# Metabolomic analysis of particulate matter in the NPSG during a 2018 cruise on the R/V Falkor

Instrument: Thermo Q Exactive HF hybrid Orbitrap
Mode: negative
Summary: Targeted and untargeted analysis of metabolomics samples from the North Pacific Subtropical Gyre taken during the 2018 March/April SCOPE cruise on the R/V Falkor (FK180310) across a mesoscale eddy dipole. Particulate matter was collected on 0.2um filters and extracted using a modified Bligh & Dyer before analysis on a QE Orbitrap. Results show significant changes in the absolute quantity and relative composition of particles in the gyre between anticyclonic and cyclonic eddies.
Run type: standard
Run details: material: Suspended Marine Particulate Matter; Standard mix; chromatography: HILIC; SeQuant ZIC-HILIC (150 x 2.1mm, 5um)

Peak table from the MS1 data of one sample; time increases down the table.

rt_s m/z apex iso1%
79 61.017 5.9e5 -
79 96.008 1.1e5 -
80 81.045 5.1e5 -
80 111.055 4.6e5 -
80 133.051 4.5e5 -
80 186.078 4.3e5 -
80 99.019 3.1e5 -
80 93.008 2.5e5 -
80 144.056 1.7e5 -
80 160.051 1.5e5 -
80 99.925 1.2e5 -
81 60.974 1.9e5 -
81 190.974 1.0e5 -
82 187.097 1.7e5 -
83 229.144 1.0e5 -
84 61.017 5.9e5 -
84 227.129 1.1e5 -
84 199.097 7.8e4 -
85 80.011 1.3e5 -
85 213.073 1.2e5 -
86 61.027 3.4e5 -
89 241.108 1.2e5 -
89 247.083 1.1e5 -
90 60.974 1.7e5 -
90 121.040 1.3e5 -
90 115.039 1.3e5 -
90 257.043 3.4e5 -
90 271.071 1.2e5 -
90 375.203 9.9e4 -
90 287.114 7.5e4 -
91 465.156 1.8e5 -
91 247.101 1.7e5 -
92 264.064 3.7e5 -
92 273.186 2.8e5 -
92 243.087 9.3e4 -
93 227.201 3.2e5 -
93 227.367 1.8e5 -
93 134.981 1.6e5 -
93 144.964 1.2e5 -
94 68.013 6.3e5 -
